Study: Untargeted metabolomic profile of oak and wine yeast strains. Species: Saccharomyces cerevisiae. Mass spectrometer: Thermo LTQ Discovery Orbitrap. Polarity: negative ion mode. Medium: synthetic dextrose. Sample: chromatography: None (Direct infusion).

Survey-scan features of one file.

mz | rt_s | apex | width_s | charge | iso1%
164.168 | 4 | 5.7e4 | 11 | - | -
96.960 | 5 | 5.2e6 | 1 | - | -
656.599 | 5 | 2.3e5 | 3 | - | -
164.143 | 5 | 9.8e4 | 3 | - | -
656.880 | 5 | 8.7e4 | 6 | - | -
164.193 | 5 | 7.3e4 | 3 | - | -
72.973 | 5 | 5.4e4 | 4 | - | -
72.979 | 5 | 3.7e4 | 4 | - | -
656.654 | 5 | 4.5e5 | 2 | - | -
656.845 | 5 | 3.4e5 | 2 | - | -
656.897 | 5 | 1.4e5 | 4 | - | -
314.864 | 5 | 1.2e5 | 5 | - | -
338.988 | 5 | 7.6e4 | 2 | - | -
164.179 | 5 | 7.0e4 | 4 | - | -
72.977 | 5 | 5.9e4 | 3 | - | -
164.217 | 5 | 3.7e4 | 3 | - | -
72.985 | 5 | 3.1e4 | 4 | - | -
96.960 | 6 | 1.0e7 | 1 | - | -
131.083 | 6 | 1.2e5 | 17 | - | -
164.074 | 6 | 7.1e4 | 9 | - | -
259.022 | 6 | 6.5e4 | 4 | - | -
404.044 | 6 | 5.2e4 | 3 | - | -
656.473 | 6 | 4.3e5 | 8 | - | -
656.566 | 6 | 4.2e5 | 4 | - | -
164.055 | 6 | 6.3e4 | 2 | - | -
81.644 | 6 | 2.5e4 | 3 | - | -
299.259 | 7 | 8.2e4 | 11 | 1 | 30
326.567 | 7 | 2.1e5 | 5 | - | -
311.168 | 7 | 1.0e5 | 10 | - | -
292.895 | 7 | 3.7e4 | 5 | - | -
164.008 | 8 | 7.5e4 | 4 | - | -
164.020 | 8 | 7.3e4 | 7 | - | -
72.904 | 8 | 6.3e4 | 4 | - | -
72.895 | 8 | 4.9e4 | 5 | - | -
297.153 | 8 | 4.1e4 | 8 | - | -
72.867 | 8 | 3.8e4 | 3 | - | -
96.960 | 8 | 1.2e7 | 5 | - | -
79.958 | 8 | 1.3e6 | 8 | - | -
216.909 | 8 | 3.8e5 | 9 | - | -
656.062 | 8 | 3.8e5 | 3 | - | -
330.850 | 8 | 3.1e5 | 7 | - | -
655.926 | 8 | 2.6e5 | 4 | - | -
281.248 | 8 | 2.2e5 | 9 | - | -
91.040 | 8 | 1.6e5 | 9 | - | -
171.139 | 8 | 1.5e5 | 8 | - | -
655.791 | 8 | 1.4e5 | 5 | - | -
326.592 | 8 | 1.4e5 | 6 | - | -
271.228 | 8 | 1.2e5 | 10 | - | -
504.729 | 8 | 1.1e5 | 6 | - | -
488.755 | 8 | 7.1e4 | 7 | - | -
325.184 | 8 | 7.1e4 | 11 | - | -
131.035 | 8 | 5.5e4 | 15 | - | -
163.989 | 8 | 4.5e4 | 3 | - | -
332.847 | 8 | 4.0e4 | 4 | - | -
163.998 | 8 | 3.9e4 | 5 | - | -
297.244 | 8 | 3.4e4 | 7 | - | -
72.872 | 8 | 3.1e4 | 2 | - | -
656.156 | 9 | 2.3e5 | 5 | - | -
164.050 | 9 | 8.3e4 | 5 | - | -
164.016 | 9 | 8.0e4 | 4 | - | -
163.978 | 9 | 4.2e4 | 3 | - | -
180.060 | 9 | 3.7e4 | 5 | - | -
72.876 | 9 | 2.4e4 | 3 | - | -
227.202 | 9 | 1.0e6 | 9 | 1 | 14
98.956 | 9 | 5.4e5 | 9 | - | -
656.206 | 9 | 3.2e5 | 7 | - | -
196.923 | 9 | 2.2e5 | 7 | - | -
370.803 | 9 | 1.0e5 | 7 | - | -
98.965 | 9 | 9.3e4 | 9 | - | -
72.906 | 9 | 6.3e4 | 4 | - | -
164.003 | 9 | 4.7e4 | 3 | - | -
450.798 | 9 | 4.2e4 | 3 | - | -
195.927 | 9 | 3.8e4 | 5 | - | -
468.769 | 9 | 3.4e4 | 5 | - | -
194.928 | 10 | 2.4e6 | 7 | - | -
656.254 | 10 | 3.4e5 | 3 | - | -
656.636 | 10 | 1.9e5 | 3 | - | -
326.561 | 10 | 1.6e5 | 4 | - | -
234.883 | 10 | 1.0e5 | 8 | - | -
97.960 | 10 | 8.8e4 | 10 | - | -
195.703 | 10 | 6.7e4 | 9 | - | -
282.251 | 10 | 5.7e4 | 8 | - | -
81.953 | 10 | 4.8e4 | 7 | - | -
218.905 | 10 | 3.5e4 | 6 | - | -
419.513 | 10 | 3.3e4 | 6 | - | -
75.009 | 10 | 2.9e4 | 5 | - | -
656.404 | 10 | 3.7e5 | 3 | - | -
352.833 | 10 | 1.4e5 | 8 | - | -
466.773 | 10 | 9.5e4 | 7 | - | -
164.043 | 10 | 8.0e4 | 7 | - | -
164.135 | 10 | 6.0e4 | 2 | - | -
233.155 | 10 | 3.3e4 | 6 | - | -
232.883 | 11 | 2.7e6 | 9 | - | -
368.807 | 11 | 4.7e5 | 8 | - | -
164.059 | 11 | 1.1e5 | 2 | - | -
199.170 | 11 | 8.9e4 | 10 | - | -
256.236 | 11 | 8.8e4 | 14 | - | -
72.900 | 11 | 5.4e4 | 6 | - | -
265.148 | 11 | 4.9e4 | 11 | - | -
326.547 | 11 | 4.9e4 | 14 | - | -
656.822 | 11 | 2.6e5 | 2 | - | -
87.009 | 11 | 9.9e4 | 11 | - | -
253.217 | 11 | 9.0e4 | 9 | - | -
164.147 | 11 | 8.5e4 | 8 | - | -
164.171 | 11 | 5.5e4 | 8 | - | -
506.726 | 11 | 4.9e4 | 5 | - | -
72.963 | 11 | 4.6e4 | 5 | - | -
215.033 | 11 | 4.5e4 | 7 | - | -
72.954 | 11 | 4.3e4 | 8 | - | -
254.866 | 11 | 3.5e4 | 2 | - | -
164.107 | 12 | 1.3e5 | 4 | - | -
164.152 | 12 | 8.9e4 | 5 | - | -
164.110 | 12 | 6.7e4 | 5 | - | -
72.958 | 12 | 6.2e4 | 8 | - | -
390.789 | 12 | 3.6e4 | 6 | - | -
194.937 | 12 | 7.6e5 | 6 | - | -
89.025 | 12 | 5.0e5 | 13 | - | -
450.902 | 12 | 1.8e5 | 7 | - | -
59.014 | 12 | 1.7e5 | 11 | - | -
234.878 | 12 | 1.7e5 | 9 | - | -
224.948 | 12 | 1.5e5 | 9 | - | -
78.959 | 12 | 1.5e5 | 12 | - | -
656.749 | 12 | 1.5e5 | 5 | - | -
206.937 | 12 | 1.3e5 | 7 | - | -
102.056 | 12 | 1.2e5 | 11 | - | -
164.088 | 12 | 8.1e4 | 12 | - | -
272.056 | 12 | 6.8e4 | 6 | - | -
72.950 | 12 | 5.7e4 | 5 | - | -
72.965 | 12 | 5.2e4 | 4 | - | -
280.985 | 12 | 5.1e4 | 6 | - | -
434.928 | 12 | 4.4e4 | 8 | - | -
72.970 | 12 | 4.4e4 | 4 | - | -
657.167 | 12 | 4.3e4 | 5 | - | -
72.973 | 12 | 4.0e4 | 3 | - | -
164.174 | 12 | 3.9e4 | 7 | - | -
122.025 | 12 | 2.8e4 | 3 | - | -
96.960 | 12 | 8.7e6 | 4 | - | -
277.023 | 12 | 6.9e5 | 5 | - | -
232.893 | 12 | 3.2e5 | 8 | - | -
656.446 | 12 | 2.7e5 | 5 | - | -
71.014 | 12 | 2.5e5 | 17 | - | -
495.042 | 12 | 2.5e5 | 11 | - | -
314.979 | 12 | 2.4e5 | 10 | - | -
134.916 | 12 | 2.1e5 | 12 | - | -
656.174 | 12 | 2.0e5 | 5 | - | -
270.839 | 12 | 1.4e5 | 7 | - | -
72.960 | 12 | 6.8e4 | 5 | - | -
164.141 | 12 | 6.5e4 | 5 | - | -
72.955 | 12 | 5.7e4 | 11 | - | -
281.969 | 12 | 3.8e4 | 5 | - | -
656.930 | 13 | 2.4e5 | 2 | - | -
119.035 | 13 | 1.6e5 | 15 | - | -
164.228 | 13 | 1.2e5 | 3 | - | -
406.763 | 13 | 8.6e4 | 6 | - | -
72.988 | 13 | 7.5e4 | 3 | - | -
657.035 | 13 | 7.1e4 | 3 | - | -
72.961 | 13 | 6.1e4 | 8 | - | -
164.187 | 13 | 6.1e4 | 6 | - | -
116.072 | 13 | 5.6e4 | 14 | - | -
216.919 | 13 | 4.7e4 | 7 | - | -
72.981 | 13 | 4.6e4 | 3 | - | -
310.011 | 13 | 3.8e4 | 6 | - | -
72.986 | 13 | 2.7e4 | 3 | - | -
656.327 | 13 | 2.4e5 | 4 | - | -
164.118 | 13 | 7.7e4 | 9 | - | -
72.968 | 13 | 7.7e4 | 2 | - | -
132.030 | 13 | 7.7e4 | 6 | - | -
72.977 | 13 | 7.3e4 | 5 | - | -
72.966 | 13 | 5.4e4 | 8 | - | -
72.971 | 13 | 4.9e4 | 3 | - | -
72.936 | 13 | 4.5e4 | 7 | - | -
72.984 | 13 | 3.3e4 | 3 | - | -
656.412 | 14 | 2.6e5 | 5 | - | -
98.956 | 14 | 2.3e5 | 2 | - | -
174.089 | 14 | 1.6e5 | 7 | - | -
164.136 | 14 | 1.3e5 | 2 | - | -
656.900 | 14 | 1.1e5 | 2 | - | -
254.958 | 14 | 9.2e4 | 7 | - | -
656.977 | 14 | 9.0e4 | 5 | - | -
306.076 | 14 | 8.8e4 | 12 | - | -
164.196 | 14 | 6.1e4 | 5 | - | -
308.795 | 14 | 5.9e4 | 8 | - | -
326.598 | 14 | 5.5e4 | 5 | - | -
319.925 | 14 | 4.7e4 | 6 | - | -
452.899 | 14 | 4.7e4 | 6 | - | -
115.040 | 14 | 4.4e4 | 7 | - | -
277.033 | 14 | 4.5e5 | 6 | - | -
146.046 | 14 | 3.5e5 | 11 | - | -
656.567 | 14 | 3.2e5 | 4 | - | -
143.035 | 14 | 1.4e5 | 17 | - | -
168.991 | 14 | 1.1e5 | 8 | - | -
164.113 | 14 | 8.9e4 | 10 | - | -
72.948 | 14 | 8.5e4 | 7 | - | -
72.946 | 14 | 7.4e4 | 6 | - | -
164.076 | 14 | 7.3e4 | 5 | - | -
326.109 | 14 | 4.6e4 | 3 | - | -
270.849 | 14 | 4.2e4 | 9 | - | -
139.017 | 14 | 4.2e4 | 8 | - | -
532.997 | 14 | 4.1e4 | 10 | - | -
175.061 | 14 | 2.9e4 | 3 | - | -
